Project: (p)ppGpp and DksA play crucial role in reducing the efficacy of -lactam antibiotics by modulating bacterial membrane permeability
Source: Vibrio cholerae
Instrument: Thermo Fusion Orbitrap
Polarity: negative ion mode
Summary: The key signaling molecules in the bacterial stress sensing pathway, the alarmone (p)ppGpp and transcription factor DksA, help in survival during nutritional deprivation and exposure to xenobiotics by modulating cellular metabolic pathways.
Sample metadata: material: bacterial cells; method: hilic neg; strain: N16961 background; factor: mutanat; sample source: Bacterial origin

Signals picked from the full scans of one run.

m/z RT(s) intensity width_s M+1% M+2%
630.8200 593 4.5e3 30 - -
338.8461 593 4.4e3 11 - -
163.0763 593 4.3e3 55 - -
166.9936 593 4.3e3 39 - -
452.8365 595 9.4e3 188 - -
450.8963 595 5.2e3 85 - -
380.8895 595 5.1e3 232 - -
506.7481 595 5.0e3 23 - -
140.0352 595 4.3e3 41 - -
157.0869 597 2.9e4 96 - -
514.8186 597 6.2e3 138 - -
624.7462 597 5.1e3 80 - -
135.0309 597 4.6e3 34 - -
125.8997 599 5.7e3 28 - -
132.0202 599 4.8e3 145 - -
322.8014 600 5.4e3 44 - -
382.8865 600 4.7e3 110 - -
492.8555 600 4.6e3 85 - -
111.0086 600 4.3e3 26 - -
339.2003 602 7.3e3 16 - -
85.0293 602 5.4e3 331 - -
352.9971 602 4.6e3 159 - -
134.9444 604 6.4e3 67 - -
272.8381 604 6.2e3 300 - -
125.8998 604 5.2e3 32 - -
220.8873 604 5.1e3 37 - -
158.0821 604 5.1e3 161 - -
604.7829 604 4.3e3 32 - -
297.1532 606 1.7e4 353 - -
428.8569 606 5.6e3 270 - -
338.8935 606 4.8e3 73 - -
183.1026 606 4.4e3 72 - -
336.7783 607 5.1e3 73 - -
223.0200 607 5.0e3 14 - -
221.0667 609 4.9e3 104 - -
412.8829 609 4.3e3 19 - -
566.7694 611 5.1e3 94 - -
215.0328 611 4.3e3 58 - -
322.7442 613 5.9e3 177 - -
348.7863 613 5.5e3 199 - -
94.0296 613 4.9e3 60 - -
130.9571 613 4.9e3 69 - -
118.9516 613 4.8e3 21 - -
158.9700 614 3.5e4 67 - -
115.0399 616 3.6e4 23 - -
334.8384 616 1.0e4 298 - -
164.0208 616 6.1e3 307 - -
670.8377 616 5.4e3 78 - -
426.8007 616 4.3e3 9 - -
143.0712 618 3.4e4 117 - -
392.7972 618 8.2e3 19 - -
372.8312 620 5.1e3 237 - -
400.7579 622 5.4e3 73 - -
82.0296 622 5.0e3 18 - -
220.7929 622 4.6e3 200 - -
662.7671 625 7.0e3 46 - -
348.9253 625 4.9e3 23 - -
298.8806 625 4.9e3 7 - -
135.0310 627 6.5e3 39 - -
604.7822 627 4.7e3 16 - -
125.8995 629 4.9e3 50 - -
386.7813 629 4.5e3 99 - -
200.0631 629 4.4e3 14 - -
432.8728 630 8.6e3 279 - -
87.0198 630 5.2e3 27 - -
230.8454 630 4.4e3 129 - -
550.8137 632 7.9e3 175 - -
223.0200 632 6.2e3 58 - -
299.0025 634 5.1e3 28 - -
312.9268 634 5.0e3 53 - -
157.0513 634 4.7e3 23 - -
162.0770 634 4.6e3 28 - -
130.9572 634 4.5e3 35 - -
101.0242 636 4.1e4 97 - -
404.7469 636 5.2e3 7 - -
117.9546 636 5.0e3 18 - -
127.0011 637 4.0e4 14 - -
404.8123 637 5.6e3 166 - -
606.7779 637 5.0e3 28 - -
102.9566 637 4.3e3 51 - -
392.9378 639 1.2e4 600 - -
482.8442 639 1.0e4 106 - -
522.7796 639 4.5e3 25 - -
312.1722 643 6.6e3 271 - -
270.2158 643 5.5e3 87 - -
530.8500 643 5.2e3 251 - -
296.9013 645 1.3e4 731 - -
134.0358 645 5.5e3 97 - -
139.0512 645 5.3e3 86 - -
322.8014 646 4.9e3 28 - -
368.8358 648 2.8e4 767 - -
101.0242 650 4.0e4 19 - -
248.8114 650 1.1e4 23 - -
234.1581 650 7.3e3 148 - -
492.8555 652 4.7e3 46 - -
127.0011 653 3.9e4 7 - -
134.0471 653 3.6e4 34 - -
176.9810 653 5.9e3 7 - -
106.0409 655 1.8e4 304 - -
225.1861 655 6.5e3 76 - -
502.7246 655 6.1e3 16 - -
420.7214 655 6.1e3 136 - -
320.7469 655 5.1e3 157 - -
172.1059 655 4.7e3 71 - -
346.9283 657 5.4e3 127 - -
630.8196 657 4.5e3 46 - -
265.1481 659 6.0e3 390 - -
140.0351 659 4.9e3 23 - -
518.6982 659 4.6e3 53 - -
604.7827 659 4.3e3 18 - -
325.1845 660 2.3e4 336 - -
372.8127 660 6.5e3 318 - -
135.0309 660 4.8e3 30 - -
426.8007 660 4.6e3 55 - -
228.0083 660 4.4e3 62 - -
199.0976 662 4.9e3 16 - -
157.0869 664 3.4e4 220 - -
120.9276 664 5.1e3 41 - -
234.9759 666 1.2e4 703 - -
246.8716 666 6.2e3 290 - -
588.7511 666 5.8e3 93 - -
420.2507 666 5.4e3 159 - -
123.0279 666 5.4e3 159 - -
155.0461 666 5.0e3 88 - -
450.8386 668 1.5e4 288 - -
460.7972 668 7.9e3 136 - -
213.1860 668 5.0e3 44 - -
312.9269 668 5.0e3 12 - -
125.8998 669 4.3e3 60 - -
142.0508 671 7.1e3 285 - -
686.8115 671 4.5e3 44 - -
271.2281 671 4.3e3 28 - -
280.9274 673 5.1e3 280 - -
646.7935 675 6.9e3 222 - -
157.0515 675 4.4e3 32 - -
83.0249 676 3.2e4 290 - -
112.0232 676 6.4e3 110 - -
544.7225 676 4.8e3 7 - -
295.9065 676 4.3e3 16 - -
99.0198 678 4.9e3 114 - -
164.0352 680 4.4e3 25 - -
326.1108 682 5.0e3 70 - -
248.8688 682 4.5e3 19 - -
648.7909 683 6.7e3 83 - -
183.1026 683 5.5e3 18 - -
108.0204 683 4.3e3 35 - -
352.2132 685 5.6e3 67 - -
191.1077 687 6.8e3 279 - -
123.0198 689 6.1e3 129 - -
120.0565 689 5.4e3 19 - -
127.0011 691 3.9e4 12 - -
173.0818 691 5.5e3 396 - -
568.7674 692 4.3e3 28 - -
590.7491 694 4.3e3 69 - -
550.7954 696 4.8e3 63 - -
484.8419 698 6.0e3 151 - -
238.8011 698 5.5e3 111 - -
352.8678 698 5.1e3 492 - -
125.9000 698 4.6e3 32 - -
404.8123 698 4.4e3 18 - -
378.9045 699 5.6e3 240 - -
280.8876 701 7.1e3 14 - -
532.8419 703 5.9e3 32 - -
134.0471 704 3.5e4 51 - -
115.0763 704 2.8e4 44 - -
177.0920 704 4.4e3 118 - -
127.0011 706 3.8e4 9 - -
180.8399 706 9.3e3 28 - -
394.8784 706 9.2e3 230 - -
468.8679 708 6.9e3 65 - -
502.7244 708 6.1e3 19 - -
108.0209 708 5.9e3 60 - -
336.9712 708 5.0e3 138 - -
141.0556 710 5.8e3 33 - -
295.9065 710 4.5e3 19 - -
354.8411 710 4.4e3 90 - -
162.9398 712 5.3e3 339 - -
146.0457 712 4.9e3 97 - -
224.7904 712 4.8e3 23 - -
396.8578 712 4.6e3 125 - -
442.8257 713 7.0e3 16 - -
338.8935 713 6.9e3 32 - -
622.7495 713 6.0e3 27 - -
135.8947 713 5.4e3 60 - -
124.0514 713 4.3e3 28 - -
136.9226 715 6.4e3 178 - -
150.9479 715 4.8e3 42 - -
155.0712 717 5.5e3 44 - -
114.0559 717 5.2e3 244 - -
448.8468 719 7.7e3 113 - -
612.7957 719 4.9e3 54 - -
640.7201 719 4.5e3 49 - -
167.8775 720 2.0e4 512 - -
339.2002 720 4.9e3 23 - -
127.0011 726 4.0e4 26 - -
120.0565 726 4.5e3 132 - -
506.7481 728 5.9e3 63 - -
227.9829 728 4.3e3 67 - -
107.0249 729 6.2e3 100 - -
132.0202 729 4.5e3 26 - -
